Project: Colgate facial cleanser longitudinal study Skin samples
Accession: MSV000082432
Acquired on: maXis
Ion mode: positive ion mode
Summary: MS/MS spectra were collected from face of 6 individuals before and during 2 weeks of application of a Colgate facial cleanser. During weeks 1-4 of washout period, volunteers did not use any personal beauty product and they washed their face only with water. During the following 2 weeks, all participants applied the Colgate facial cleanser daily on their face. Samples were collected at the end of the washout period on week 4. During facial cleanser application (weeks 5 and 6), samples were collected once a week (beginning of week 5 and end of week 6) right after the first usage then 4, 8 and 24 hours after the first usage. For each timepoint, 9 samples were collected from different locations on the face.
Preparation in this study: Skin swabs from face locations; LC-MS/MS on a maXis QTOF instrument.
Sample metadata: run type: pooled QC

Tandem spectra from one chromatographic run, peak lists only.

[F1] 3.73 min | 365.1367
large (over 50%): 365.1381. medium (10 to 50%): 117.0907	152.0584	257.2475	307.1200. small (up to 10%): 261.1387	337.1627	337.2004	339.0665	342.1572	349.1689.

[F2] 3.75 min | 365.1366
large (over 50%): 365.1366. medium (10 to 50%): 303.2240. small (up to 10%): 221.1520	237.0923	244.1047	290.0664	337.2079	341.1822	341.2391	343.1780	363.1591	363.1819.

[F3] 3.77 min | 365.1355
large (over 50%): 365.1351. small (up to 10%): 135.0973	167.0310	175.1322	179.0278	218.9806	221.1092	295.0980	301.1580	324.1593	330.9184	342.1660	363.1742	363.2980.

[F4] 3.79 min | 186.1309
large (over 50%): 163.1159	186.1324. medium (10 to 50%): 103.0724	127.0763	127.0912	145.1031	147.1067	153.0575	165.1108	170.0586	180.0135	181.1256	181.9500.

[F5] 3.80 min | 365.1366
large (over 50%): 365.1384. medium (10 to 50%): 317.2206	363.1956. small (up to 10%): 181.0759	233.1819	245.1131	363.2307.

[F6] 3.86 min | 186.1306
large (over 50%): 163.1140. medium (10 to 50%): 145.1030	167.1132	181.0136	181.1211	186.1301. small (up to 10%): 116.0553	126.0688	131.9900	146.1000	163.0047	166.1034.

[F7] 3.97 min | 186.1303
large (over 50%): 163.1142	186.1293. medium (10 to 50%): 123.1183	134.9608	161.9644	167.1430	181.1246. small (up to 10%): 113.0272.

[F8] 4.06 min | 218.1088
large (over 50%): 218.1079. medium (10 to 50%): 202.0732	215.0853. small (up to 10%): 203.0848.

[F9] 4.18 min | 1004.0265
large (over 50%): 943.9884. medium (10 to 50%): 267.1563	799.0405	945.0109. small (up to 10%): 223.0896	234.9143	303.0500	413.1527	431.2832	483.9758	509.9225	694.7867	792.1106	921.9659.

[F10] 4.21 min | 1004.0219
large (over 50%): 943.9922	944.9849. medium (10 to 50%): 157.0841	176.0676	207.0646	301.8757	312.9625	330.9805	492.0357	686.9260	849.0087	890.9182. small (up to 10%): 655.9817	726.2911.

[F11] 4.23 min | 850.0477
large (over 50%): 808.0015	850.0544. medium (10 to 50%): 675.9875	809.0173. small (up to 10%): 175.9915	236.9538	245.9421	247.9324	303.1709	375.1785	431.9557	451.9167	563.9609	809.9975.

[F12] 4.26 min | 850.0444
large (over 50%): 808.0004. medium (10 to 50%): 543.9471	675.9712. small (up to 10%): 227.9388	267.9877	276.9680	299.9277	308.9701	351.1822	431.9537	494.8006	664.9334	676.9884	809.0012.

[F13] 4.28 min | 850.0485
large (over 50%): 808.0035	850.0417. medium (10 to 50%): 675.9826	808.9994. small (up to 10%): 249.9055	299.9294	319.9422	339.9419	543.9489	563.9963	646.9257	655.9750	660.7335	837.6005.

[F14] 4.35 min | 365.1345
large (over 50%): 365.1311. medium (10 to 50%): 360.1722	363.2115. small (up to 10%): 163.0703	187.1121	327.1769	331.1939	341.2275	343.0176	360.2524.

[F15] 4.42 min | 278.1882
large (over 50%): 233.1309	234.1406. medium (10 to 50%): 157.0512	191.0832	192.0874	204.0860	217.0990	219.1717	242.1837	242.2400	260.9226	261.1786. small (up to 10%): 205.0855.

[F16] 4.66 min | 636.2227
large (over 50%): 322.1038. medium (10 to 50%): 225.0291	294.1725	323.1107	337.0996	479.1067. small (up to 10%): 195.1038	198.8679	217.0761	274.9491	325.1634	578.2874	578.4384	593.3588.

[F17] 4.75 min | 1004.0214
large (over 50%): 943.9975	945.0064. medium (10 to 50%): 297.0785	306.2318	413.3161	561.6033	579.1109	596.6827	662.9037	697.3920	722.3589	744.3633	945.0577	965.9829.

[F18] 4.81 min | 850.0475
large (over 50%): 807.9985	850.0500. medium (10 to 50%): 543.9628	809.0079. small (up to 10%): 228.9104	256.9681	295.1165	319.9370	563.9727	635.9686	655.9706	658.3851	675.9781	695.9778.

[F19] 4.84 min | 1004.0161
large (over 50%): 943.9907. medium (10 to 50%): 123.0825	192.9482	249.1328	277.1569	339.1469	490.9276	495.0338	518.9922	532.7953	832.6497	944.9938. small (up to 10%): 337.1011	659.0754.

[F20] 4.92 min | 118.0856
large (over 50%): 118.0861. medium (10 to 50%): 118.0342. small (up to 10%): 118.1259.

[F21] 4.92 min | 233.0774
large (over 50%): 233.0768. small (up to 10%): 229.9949.

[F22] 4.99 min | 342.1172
large (over 50%): 268.0946. medium (10 to 50%): 185.1170	212.1002	269.0968	280.0626	286.1052	326.0485	334.0936. small (up to 10%): 163.0790	184.1133	241.1230	298.0772	328.1028	340.0604.

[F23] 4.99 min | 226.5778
large (over 50%): 97.9692	113.9660	135.1179	184.1116	191.1842	214.0543	215.0726. medium (10 to 50%): 185.1859	212.1051.

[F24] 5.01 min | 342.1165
large (over 50%): 268.0935. medium (10 to 50%): 269.0949	280.0570	286.1058	298.0672	334.0986. small (up to 10%): 184.1122	212.1036	240.0980	287.1153	290.0686	305.0854	316.0793	319.0914.

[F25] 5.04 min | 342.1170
large (over 50%): 268.0956. medium (10 to 50%): 163.0759	269.0962	280.0605	316.0877	334.1010	342.1147. small (up to 10%): 212.1099	250.0527	270.1088	286.1098	306.1068	314.0439	326.0675.

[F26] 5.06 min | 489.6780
large (over 50%): 268.0959	342.1171	489.6772. medium (10 to 50%): 269.0987	280.0627	298.0742	316.0838	328.0989	333.1120	334.0970. small (up to 10%): 314.0866	319.0951	370.0940	388.1071.

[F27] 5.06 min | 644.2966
large (over 50%): 268.0957	314.1389. medium (10 to 50%): 269.0966	315.1388	336.1197	342.1101	489.6712	490.1742. small (up to 10%): 286.1047	298.0719	314.0807	316.0854	328.1021	333.1046.

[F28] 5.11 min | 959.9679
large (over 50%): 142.9506	281.0539	294.1898	331.2204	336.1204	421.7935	523.9606	612.8035	623.4618	714.2601	957.9867	958.0939. medium (10 to 50%): 335.1681	825.9648.

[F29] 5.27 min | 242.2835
large (over 50%): 97.0631	103.0728	140.1145	185.1509	225.1504. medium (10 to 50%): 117.0878	131.1072	179.1050	207.1481	224.0982	227.1958.

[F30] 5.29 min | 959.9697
large (over 50%): 959.9625. medium (10 to 50%): 307.0036	317.0529	437.1657	493.1090	557.0126	633.3560	663.0073	687.7408	798.3946	823.9427	912.2486	925.3752	958.0214.

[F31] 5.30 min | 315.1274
large (over 50%): 149.0592	268.0937. medium (10 to 50%): 221.2033	221.9335	234.0052	257.2355	269.1021	271.1713	275.0261	286.1128	297.2878	299.1916	313.1903. small (up to 10%): 240.1022.

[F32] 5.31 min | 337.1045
large (over 50%): 337.1048. small (up to 10%): 123.0796	222.1198	245.0673	279.1646	280.9158	294.1853	297.0326	332.2277	335.1844	335.2230.

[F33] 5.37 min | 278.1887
large (over 50%): 278.1871. medium (10 to 50%): 117.0702	179.0852	213.9221	218.1072	220.0274	233.1311.

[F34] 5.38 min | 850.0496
large (over 50%): 807.9962. medium (10 to 50%): 543.9495	675.9797	809.0083	850.0445. small (up to 10%): 176.9930	243.9443	246.9941	306.1107	336.1108	348.9758	358.9384	480.0053	563.9645.

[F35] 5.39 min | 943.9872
large (over 50%): 196.8618	265.1490	289.0366	298.1748	303.0895	347.1555	500.2252	524.0399	535.0607	536.2177	558.9720	563.1438	753.9899	832.9805.

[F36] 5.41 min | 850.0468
large (over 50%): 808.0022. medium (10 to 50%): 359.9450	675.9776	809.0159	850.0352. small (up to 10%): 161.0350	247.9345	318.9455	383.1099	412.9807	440.9807	563.9744	583.9838	810.0217.

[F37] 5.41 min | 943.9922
large (over 50%): 943.9931. medium (10 to 50%): 259.1348	289.1446	654.9434. small (up to 10%): 191.0874	266.1073	301.0092	551.1929	560.0570	679.9918	682.0038	756.2389	781.9180	851.9129.

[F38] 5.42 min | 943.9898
large (over 50%): 943.9955. medium (10 to 50%): 367.1597	469.0334	583.2421	673.0359	725.3073	801.0804. small (up to 10%): 248.9058	430.1271	529.0268	540.3005	660.9279	825.8756	898.9750.

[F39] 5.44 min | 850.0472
large (over 50%): 808.0027	850.0423. medium (10 to 50%): 675.9713	695.9825	809.0082. small (up to 10%): 248.9199	280.8312	292.9274	299.2648	304.1885	318.9359	348.9752	391.9261	563.9771.

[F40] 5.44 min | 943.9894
large (over 50%): 943.9892. medium (10 to 50%): 176.9875	838.7114. small (up to 10%): 143.0000	321.2361	337.1005	370.8591	401.9153	625.4566	653.1943	708.0344	794.3062	846.7055.

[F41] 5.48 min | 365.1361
large (over 50%): 365.1318. medium (10 to 50%): 307.1490. small (up to 10%): 151.0918	233.0807	249.0998	275.2316	283.0630	283.9399	339.2130.

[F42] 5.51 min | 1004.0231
large (over 50%): 943.9843	944.0182. medium (10 to 50%): 373.1894	493.9597	508.0271	670.7198	714.2079	944.5257	944.9823	945.9919. small (up to 10%): 881.5319	942.6120	981.0897	983.0283.

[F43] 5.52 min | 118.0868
large (over 50%): 118.0887. medium (10 to 50%): 107.0182.

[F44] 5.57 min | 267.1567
large (over 50%): 267.1531. medium (10 to 50%): 95.0878	121.0966	159.1163	192.0228	247.1377. small (up to 10%): 233.2223	249.1577	265.1291	265.1769.

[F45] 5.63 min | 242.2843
large (over 50%): 242.2810. medium (10 to 50%): 125.0928	182.1217. small (up to 10%): 85.0661	89.0607	93.0729	201.0862	206.1642	223.2002	225.1123	228.9733	235.9755.

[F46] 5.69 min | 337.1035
large (over 50%): 337.1035. small (up to 10%): 82.0312	204.0919	213.0033	295.0565	303.0058	313.6870	317.9292	331.2316	332.9569	335.2459.

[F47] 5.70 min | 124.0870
large (over 50%): 124.0878. medium (10 to 50%): 123.0945	124.0346.

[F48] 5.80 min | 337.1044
large (over 50%): 337.1052. small (up to 10%): 195.1302	269.1890	276.3000	276.9948	293.1741	293.8352	321.0336	334.2036	335.1228	335.1801	335.2104.

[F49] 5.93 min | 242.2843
large (over 50%): 242.2867. medium (10 to 50%): 85.0958	129.9756	206.1971.

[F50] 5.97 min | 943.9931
large (over 50%): 943.9921. medium (10 to 50%): 256.0866	570.1727	605.0109	656.1822	671.0664. small (up to 10%): 406.8036	575.1882	846.2405	883.0229	887.3525	907.3847	921.9955.

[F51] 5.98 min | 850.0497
large (over 50%): 808.0041	850.0432. medium (10 to 50%): 656.0035	809.0060. small (up to 10%): 207.1013	225.9284	319.2359	404.9447	473.0145	522.0182	543.1161	543.9647	675.9715	804.9152.

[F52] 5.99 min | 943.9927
large (over 50%): 943.9875. medium (10 to 50%): 131.0864. small (up to 10%): 267.9625	290.8632	361.1600	393.0458	397.9106	514.0617	521.0520	655.0642	750.8522	902.0157	902.9860	925.0443.

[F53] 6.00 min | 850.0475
large (over 50%): 808.0023	850.0579. medium (10 to 50%): 185.9534	249.1013	563.9807	655.9806	675.9752. small (up to 10%): 175.9871	227.9265	409.9804	675.3718	676.0005	695.9968	810.0026.

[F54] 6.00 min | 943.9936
large (over 50%): 943.9852. medium (10 to 50%): 129.1059	197.0850	251.1531	340.9693	413.2650	476.2087. small (up to 10%): 555.6569	656.3684	901.0361	902.1395	926.5191	931.2471.

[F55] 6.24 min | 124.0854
large (over 50%): 124.0854. medium (10 to 50%): 123.0543	123.0829. small (up to 10%): 124.4677.

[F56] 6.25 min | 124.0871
large (over 50%): 124.0877. small (up to 10%): 124.0346.

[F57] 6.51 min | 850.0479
large (over 50%): 807.9991	850.0491. medium (10 to 50%): 675.9805	809.0104. small (up to 10%): 175.9783	236.9678	319.9315	359.9513	412.9475	431.9445	542.9591	543.9705	676.9920	810.0209.

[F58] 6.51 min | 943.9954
large (over 50%): 943.9904. medium (10 to 50%): 226.1116	230.9488	267.1211	395.4711	436.7774	442.7790	634.9070	652.8230	704.5660. small (up to 10%): 543.1844	622.9667	816.0496.

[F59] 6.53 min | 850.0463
large (over 50%): 808.0039	850.0421. medium (10 to 50%): 809.0002. small (up to 10%): 173.9916	268.0032	279.1687	317.9458	338.1237	451.9438	477.9971	543.9703	613.0454	675.9804	676.0090.

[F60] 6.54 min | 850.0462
large (over 50%): 808.0062	850.0461. medium (10 to 50%): 675.9744	808.9977. small (up to 10%): 163.1091	227.9290	236.9566	304.9386	317.9321	319.9344	340.9305	411.9478	512.9634	583.9570.

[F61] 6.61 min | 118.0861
large (over 50%): 118.0878. small (up to 10%): 118.2883.

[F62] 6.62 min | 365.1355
large (over 50%): 365.1345. small (up to 10%): 107.9877	137.0923	167.1033	180.9071	207.0283	210.0716	237.1146	302.0547	305.2147	363.1769	363.2116.

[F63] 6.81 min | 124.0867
large (over 50%): 124.0875. medium (10 to 50%): 119.9596.

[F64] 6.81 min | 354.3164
large (over 50%): 131.0906	145.1035	251.2785	283.1654	317.2080	325.1245	331.3050	337.2295	349.2861	349.3110. medium (10 to 50%): 306.2399	313.1946	313.2846.

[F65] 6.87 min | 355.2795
large (over 50%): 355.2807. medium (10 to 50%): 113.0806	230.1329	313.2956	331.3068. small (up to 10%): 97.0465	187.1263	245.2277	332.3015	353.1538	353.2299	353.2835.

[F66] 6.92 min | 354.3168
large (over 50%): 331.3079	354.3154. medium (10 to 50%): 85.0471	149.0961	158.9644	165.9271	230.1378	293.0930	295.1535	295.2888	313.2931	315.2017	325.3360	349.3137.

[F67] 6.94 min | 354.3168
large (over 50%): 331.3052	354.3137. medium (10 to 50%): 95.0515	117.0676	131.0869	191.0634	223.1263	230.1406	231.1393	239.1967	261.2338	266.1100	313.3073	315.0179.

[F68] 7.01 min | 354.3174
large (over 50%): 331.3012	332.3047. medium (10 to 50%): 99.0639	112.1176	117.0748	213.1136	231.1346	242.2775	285.2610	313.2913	314.2953	318.1455	319.1126	338.1386.

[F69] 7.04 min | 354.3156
large (over 50%): 331.3071	354.3181. medium (10 to 50%): 99.8966	231.1308	233.0763	243.2089	261.2253	268.1685	280.1966	286.9843	299.1119	311.1540	313.2992	314.2948.

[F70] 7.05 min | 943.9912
large (over 50%): 944.0000. medium (10 to 50%): 723.8488. small (up to 10%): 238.1138	277.1450	354.1747	443.9719	716.8560	831.0177	842.9954	940.9957.

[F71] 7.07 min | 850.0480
large (over 50%): 807.9948. medium (10 to 50%): 246.9180	267.0078	329.1657	342.8525	390.9996	471.9523	543.9520	583.9908	620.3591	655.9525	675.9791	808.9923	850.0504.

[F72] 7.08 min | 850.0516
large (over 50%): 807.9964	850.0469. medium (10 to 50%): 319.9280	809.0021. small (up to 10%): 161.0357	237.0155	266.9233	267.0101	299.9257	359.9423	360.9235	543.9739	675.9772	809.9932.

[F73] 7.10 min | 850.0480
large (over 50%): 808.0022. medium (10 to 50%): 230.9314	245.9392	246.9254	431.9623	809.0071	850.0557. small (up to 10%): 256.9580	299.2604	309.9729	383.1742	451.9573	563.9680	678.0084.

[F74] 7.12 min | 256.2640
large (over 50%): 256.2603. medium (10 to 50%): 97.0955	159.1370	219.2193	237.2172. small (up to 10%): 96.0872	116.1036	139.1066	185.1438	195.0997	197.1073.

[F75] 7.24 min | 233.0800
large (over 50%): 233.0799. small (up to 10%): 187.1500.

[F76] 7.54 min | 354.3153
large (over 50%): 331.3018	354.3187. medium (10 to 50%): 89.0371	117.0767	179.1838	179.9977	231.1406	231.1789	267.1006	332.3061	338.2665	349.3054	351.3062	352.2007.

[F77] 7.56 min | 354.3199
large (over 50%): 313.2928	331.2977	354.3194. medium (10 to 50%): 95.0163	117.0702	154.0568	160.0808	207.1291	223.0567	271.2444	332.3127	349.3094	352.1705	352.2226.

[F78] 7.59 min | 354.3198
large (over 50%): 331.3049	354.3171. medium (10 to 50%): 77.0077	141.0906	153.1618	233.0809	252.2726	313.2927	329.2876	332.3076	350.3179. small (up to 10%): 150.1357	346.2677	349.3140.

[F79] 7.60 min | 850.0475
large (over 50%): 808.0046	850.0435. medium (10 to 50%): 543.9646	583.9715	675.9930	809.0023. small (up to 10%): 228.9078	261.1826	317.9362	339.9304	563.9597	598.6716	807.8912	847.6509.

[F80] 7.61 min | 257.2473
large (over 50%): 257.2445. medium (10 to 50%): 85.0993	101.0616	135.1202. small (up to 10%): 127.1449	137.1372	195.1693	221.0793	239.2343	255.2436.

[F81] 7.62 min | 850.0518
large (over 50%): 808.0048. medium (10 to 50%): 675.9822	808.9963	850.0510. small (up to 10%): 173.0339	203.1271	247.9315	307.2639	329.2104	355.0111	373.9796	387.1998	391.2438	543.9505.

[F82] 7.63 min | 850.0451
large (over 50%): 808.0101	809.0083	850.0352. medium (10 to 50%): 117.0906	225.9325	226.9185	227.0012	319.1092	319.9431	382.1742	563.9729	635.9567	655.9807	675.9794.

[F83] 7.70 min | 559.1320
large (over 50%): 559.1325. medium (10 to 50%): 227.0947	237.1166	281.3144	300.2058	347.1599. small (up to 10%): 226.0487	265.1728	357.0645	358.0709	361.1962	428.6988	540.4634	557.2758.

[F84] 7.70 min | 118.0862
large (over 50%): 118.0849. medium (10 to 50%): 118.0551. small (up to 10%): 118.4506.

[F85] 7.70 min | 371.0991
large (over 50%): 355.0722. medium (10 to 50%): 133.1028	183.0589	248.9870	268.9828	270.9555	285.0119	286.0080	293.1398	355.1731	356.0665	369.1788	369.2104	369.2595.

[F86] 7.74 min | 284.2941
large (over 50%): 284.2981. medium (10 to 50%): 143.0686	225.2185	243.2324	247.0578	277.9112. small (up to 10%): 227.1910	243.0269	248.8752	271.2359.

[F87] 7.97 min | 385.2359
large (over 50%): 171.0038	281.1005	301.0835	326.1837	338.3420	349.1974	368.3907	383.1777	383.2090	383.2853	383.3135. medium (10 to 50%): 339.3368.

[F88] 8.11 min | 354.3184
large (over 50%): 331.3033	354.3172. medium (10 to 50%): 258.1226	313.2895	314.2925	332.3036	333.3066	352.2155. small (up to 10%): 77.0076	113.0244	131.0930	252.2749	264.2634	295.2765.

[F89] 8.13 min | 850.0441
large (over 50%): 807.9977. medium (10 to 50%): 245.9393	431.9465	451.9499	544.9841	563.9556	675.9691	806.5316	808.9902	809.0305	850.0347. small (up to 10%): 411.9389	655.9908	677.9957.

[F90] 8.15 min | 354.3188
large (over 50%): 331.3034	354.3151. medium (10 to 50%): 332.3124	349.3073. small (up to 10%): 95.0146	100.0597	123.0407	135.0823	147.0844	191.1794	314.2965	333.2934	337.2060	352.2122.

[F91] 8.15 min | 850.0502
large (over 50%): 808.0005	850.0445. medium (10 to 50%): 153.9875	255.9097	269.1424	300.2608	320.9416	431.9426	520.9982	524.9676	655.9904	675.9786	809.0047	810.0136.
